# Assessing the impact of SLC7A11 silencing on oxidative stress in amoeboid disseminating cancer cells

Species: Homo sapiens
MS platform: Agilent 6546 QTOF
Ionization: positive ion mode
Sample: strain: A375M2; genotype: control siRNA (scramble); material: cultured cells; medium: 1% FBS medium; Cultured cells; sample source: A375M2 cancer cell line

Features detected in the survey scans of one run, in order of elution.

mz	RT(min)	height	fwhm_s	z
259.113	3.75	9.4e3	23	-
221.018	3.75	7.6e3	24	-
120.953	3.75	6.5e3	19	-
241.154	3.77	1.9e4	10	1
200.974	3.77	8.0e3	14	-
248.148	3.77	5.9e3	9	-
356.858	3.77	5.4e3	22	-
258.120	3.78	9.6e3	7	-
202.924	3.80	2.0e4	139	-
264.898	3.80	1.4e4	34	-
224.906	3.80	1.2e4	36	-
334.876	3.80	7.3e3	19	-
102.943	3.80	6.3e3	15	-
312.894	3.80	5.6e3	37	-
348.938	3.82	6.0e3	12	-
236.908	3.83	5.7e3	10	-
370.921	3.83	5.6e3	12	-
106.065	3.85	1.6e4	11	-
123.068	3.85	8.6e3	11	-
258.891	3.85	5.3e3	28	-
462.843	3.87	9.4e3	25	-
130.049	3.90	2.8e4	8	1
283.212	3.90	2.3e4	5	-
162.050	3.90	1.0e4	7	-
241.079	3.90	9.9e3	8	-
219.097	3.90	6.2e3	7	-
375.959	3.90	5.7e3	11	-
212.974	3.90	5.6e3	9	-
140.068	3.90	5.4e3	8	-
331.996	3.92	9.6e3	12	-
424.100	3.92	6.8e3	10	1
353.978	3.92	6.8e3	9	-
446.083	3.92	5.5e3	11	-
195.112	3.94	1.4e4	9	1
169.097	3.94	1.3e4	7	-
440.861	3.95	1.3e4	38	-
363.091	3.95	1.2e4	8	-
638.808	3.97	5.5e3	17	-
434.844	4.02	1.7e4	32	-
214.927	4.02	1.1e4	17	-
654.771	4.04	5.7e3	25	-
298.870	4.05	8.1e3	19	-
121.051	4.07	1.1e4	19	-
420.856	4.07	6.4e3	35	-
450.811	4.09	7.3e3	27	-
246.934	4.10	1.2e4	26	-
203.222	4.10	7.4e3	22	1
450.017	4.10	6.5e3	14	-
428.035	4.12	7.2e3	15	-
302.891	4.12	5.6e3	18	-
414.840	4.12	5.4e3	20	-
196.916	4.14	7.9e3	23	-
428.829	4.15	1.5e4	23	-
456.827	4.15	1.3e4	30	-
278.906	4.15	5.6e3	25	-
922.006	4.17	2.6e4	31	1
218.889	4.17	1.2e4	25	-
258.881	4.17	1.0e4	30	-
396.885	4.17	6.3e3	21	-
198.940	4.19	1.9e4	30	1
472.795	4.19	5.4e3	14	-
102.925	4.20	1.4e4	20	-
632.788	4.20	7.1e3	30	-
368.875	4.25	1.2e4	6	-
182.964	4.25	8.0e3	4	-
304.949	4.25	6.9e3	6	-
336.933	4.25	6.0e3	7	-
352.910	4.27	2.2e4	7	-
218.939	4.27	2.1e4	141	-
139.024	4.27	1.4e4	7	1
418.878	4.27	1.1e4	172	-
242.001	4.27	1.1e4	6	-
154.973	4.27	8.7e3	7	-
176.947	4.27	6.2e3	7	-
132.957	4.27	6.1e3	5	-
433.928	4.27	5.9e3	11	-
220.019	4.29	2.8e4	7	1
330.012	4.29	2.8e4	5	1
411.946	4.29	1.7e4	7	-
170.012	4.29	1.5e4	6	-
396.895	4.29	1.3e4	53	-
202.179	4.29	1.3e4	5	-
314.950	4.29	1.1e4	7	-
214.010	4.29	1.1e4	6	-
292.957	4.29	9.5e3	5	-
373.986	4.29	8.3e3	6	1
109.991	4.29	7.2e3	8	-
565.928	4.29	6.0e3	7	-
395.982	4.29	6.0e3	9	-
375.977	4.29	5.8e3	9	-
351.993	4.29	5.7e3	5	-
417.964	4.29	5.6e3	6	-
272.160	4.30	2.2e4	6	1
241.079	4.30	1.8e4	5	-
192.997	4.30	1.5e4	5	-
134.044	4.30	1.4e4	6	-
134.067	4.30	1.3e4	12	-
254.998	4.30	1.2e4	5	-
167.018	4.30	1.1e4	6	-
389.050	4.30	1.1e4	6	-
100.011	4.30	8.8e3	6	-
248.031	4.30	8.5e3	5	-
144.101	4.30	7.9e3	5	-
154.034	4.30	7.3e3	7	-
304.015	4.30	6.5e3	5	-
145.049	4.30	6.2e3	6	-
373.083	4.30	6.1e3	5	-
316.940	4.30	5.9e3	6	-
269.110	4.30	5.6e3	7	-
209.128	4.32	1.3e4	7	1
406.028	4.32	1.3e4	7	-
105.000	4.32	1.2e4	6	-
214.154	4.32	1.1e4	6	-
219.097	4.32	6.6e3	4	-
385.074	4.32	6.4e3	8	-
464.063	4.32	6.0e3	5	-
281.123	4.32	5.7e3	5	-
262.128	4.32	5.7e3	5	-
211.008	4.32	5.6e3	6	-
428.925	4.34	2.3e4	7	-
158.153	4.34	1.9e4	6	-
138.066	4.34	1.7e4	13	-
363.091	4.34	1.7e4	8	1
106.065	4.34	1.7e4	12	-
423.007	4.34	1.6e4	5	-
156.076	4.34	1.2e4	10	-
341.110	4.34	1.1e4	7	-
407.030	4.34	1.1e4	4	-
258.979	4.34	1.0e4	6	-
230.980	4.34	9.5e3	6	-
230.989	4.34	9.4e3	5	-
451.006	4.34	9.1e3	6	-
123.067	4.34	9.1e3	12	-
412.958	4.34	8.2e3	6	-
405.026	4.34	8.0e3	6	-
424.101	4.34	6.8e3	13	-
509.039	4.34	6.5e3	5	-
456.924	4.34	6.5e3	9	-
116.089	4.34	6.4e3	12	-
229.154	4.34	6.2e3	7	-
604.888	4.34	5.5e3	7	-
481.042	4.35	2.2e4	5	1
390.967	4.35	1.3e4	8	-
111.007	4.35	1.1e4	6	-
407.040	4.35	1.1e4	4	-
434.942	4.35	1.1e4	7	-
449.013	4.35	9.2e3	15	-
139.002	4.35	8.5e3	6	-
313.063	4.35	7.7e3	6	-
444.988	4.35	6.9e3	5	-
450.908	4.35	6.6e3	7	-
124.990	4.35	6.4e3	6	-
368.972	4.35	5.6e3	8	-
503.023	4.35	5.6e3	4	-
152.037	4.37	2.8e4	15	-
486.960	4.37	1.5e4	15	1
241.154	4.37	1.4e4	14	-
470.994	4.37	1.1e4	13	-
492.977	4.37	1.0e4	14	-
444.891	4.37	9.0e3	6	-
311.006	4.37	6.1e3	15	-
523.110	4.37	5.8e3	7	-
449.002	4.39	1.0e4	12	1
450.993	4.39	7.6e3	11	-
304.988	4.39	6.1e3	10	-
209.058	4.39	5.7e3	9	-
539.078	4.39	5.6e3	9	-
508.943	4.40	6.0e3	14	-
273.038	4.42	2.2e4	13	1
129.102	4.42	2.1e4	39	-
110.071	4.42	8.9e3	12	-
465.982	4.42	6.3e3	14	-
272.019	4.42	6.3e3	12	-
195.112	4.44	2.5e4	30	1
186.021	4.44	1.3e4	14	-
241.118	4.44	7.3e3	13	-
250.037	4.44	7.2e3	14	-
204.032	4.44	7.2e3	14	-
112.021	4.44	7.1e3	14	-
684.904	4.44	5.4e3	16	-
217.013	4.45	8.2e3	14	-
502.926	4.45	7.6e3	12	-
280.091	4.45	6.7e3	18	-
198.962	4.47	6.8e3	5	-
640.942	4.47	5.7e3	17	-
381.907	4.49	8.9e3	15	-
101.071	4.49	7.6e3	31	-
257.056	4.49	6.6e3	14	-
100.039	4.49	5.7e3	16	-
167.996	4.50	1.5e4	15	-
418.058	4.50	9.0e3	12	1
387.923	4.50	6.0e3	13	-
678.888	4.50	5.9e3	16	-
343.972	4.50	5.6e3	12	-
198.024	4.52	7.3e3	13	-
519.923	4.52	7.0e3	12	-
140.002	4.54	1.3e4	13	-
365.941	4.54	1.3e4	14	-
174.013	4.54	1.1e4	10	-
214.002	4.54	7.7e3	13	-
